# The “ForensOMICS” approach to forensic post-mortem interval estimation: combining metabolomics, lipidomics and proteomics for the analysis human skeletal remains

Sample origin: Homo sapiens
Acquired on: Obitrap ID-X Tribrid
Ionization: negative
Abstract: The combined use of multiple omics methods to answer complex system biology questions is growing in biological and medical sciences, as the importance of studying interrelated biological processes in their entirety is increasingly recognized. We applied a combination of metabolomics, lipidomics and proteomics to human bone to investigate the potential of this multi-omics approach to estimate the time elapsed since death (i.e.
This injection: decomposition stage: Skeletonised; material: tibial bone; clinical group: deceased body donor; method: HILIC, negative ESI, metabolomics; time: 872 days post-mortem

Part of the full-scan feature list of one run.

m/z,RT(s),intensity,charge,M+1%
481.329,161,2.4e5,-,-
405.172,161,2.3e5,1,34
644.436,161,1.3e5,-,-
656.509,161,9.7e4,1,53
646.504,161,8.7e4,-,-
824.143,161,8.7e4,1,51
466.274,161,8.1e4,-,-
455.363,161,7.4e4,-,-
468.316,161,5.5e4,-,-
797.124,161,5.3e4,-,-
807.152,162,2.5e5,1,75
352.263,162,2.3e5,1,38
731.155,162,2.0e5,1,69
600.410,162,1.9e5,-,-
599.406,162,1.2e5,-,-
493.293,162,1.1e5,-,-
442.282,162,8.5e4,-,-
572.438,162,7.1e4,-,-
638.407,162,6.4e4,-,-
372.264,162,6.3e4,-,-
772.483,162,5.5e4,-,-
436.264,162,1.3e5,-,-
641.509,162,9.4e4,1,42
576.410,162,5.8e4,-,-
1067.013,162,5.1e4,-,-
371.064,162,4.2e4,-,-
406.306,163,3.1e5,-,-
446.293,163,3.0e5,1,26
477.341,163,2.2e5,-,-
643.432,163,2.1e5,-,-
463.283,163,1.7e5,-,-
652.441,163,1.7e5,1,51
670.451,163,1.6e5,1,62
626.425,163,1.5e5,-,-
469.302,163,7.8e4,-,-
675.388,163,6.9e4,-,-
411.268,163,6.6e4,-,-
627.144,163,6.2e4,-,-
680.473,163,4.4e4,-,-
691.387,163,7.5e4,-,-
988.984,163,7.2e4,-,-
560.269,163,6.4e4,-,-
399.321,163,6.0e4,-,-
705.457,163,5.2e4,-,-
447.062,163,4.3e4,-,-
369.158,164,1.2e5,-,-
416.282,164,7.6e4,-,-
395.264,164,7.3e4,-,-
438.287,164,5.4e4,-,-
494.332,164,4.8e4,-,-
725.426,165,1.9e5,1,59
768.469,165,1.4e5,1,53
751.442,165,9.8e4,-,-
665.370,165,6.9e4,-,-
693.462,165,6.2e4,-,-
708.412,165,5.5e4,-,-
431.188,165,3.0e5,1,29
508.348,165,1.8e5,1,41
442.326,165,1.5e5,-,-
413.337,165,1.2e5,-,-
575.406,166,2.5e5,-,-
625.421,166,2.0e5,-,-
650.423,166,1.4e5,1,40
521.081,166,8.8e4,-,-
623.404,166,7.7e4,-,-
478.345,166,5.8e4,-,-
452.311,166,5.7e4,-,-
536.197,166,5.0e4,-,-
415.308,166,2.1e5,-,-
571.434,166,1.6e5,-,-
993.589,166,1.1e5,1,55
467.237,166,8.3e4,-,-
776.511,167,2.8e5,-,-
1174.935,167,1.9e5,1,92
411.321,167,1.6e5,-,-
405.336,167,1.3e5,-,-
918.701,167,9.0e4,-,-
521.345,167,8.9e4,-,-
611.430,167,8.5e4,-,-
429.323,167,7.7e4,-,-
469.272,167,7.5e4,-,-
427.316,167,6.6e4,-,-
683.419,167,6.6e4,-,-
432.277,167,6.6e4,-,-
596.416,167,6.5e4,-,-
577.502,167,6.3e4,-,-
370.258,167,5.9e4,-,-
461.220,167,5.6e4,-,-
750.495,167,2.8e5,1,50
374.290,167,2.1e5,-,-
785.630,167,2.0e5,1,46
407.351,167,2.0e5,-,-
475.341,167,1.9e5,-,-
516.313,167,1.6e5,1,39
777.622,167,1.5e5,1,71
494.358,167,1.5e5,-,-
797.576,167,1.2e5,-,-
1019.813,167,1.2e5,1,53
495.313,167,1.1e5,-,-
561.664,167,1.1e5,-,-
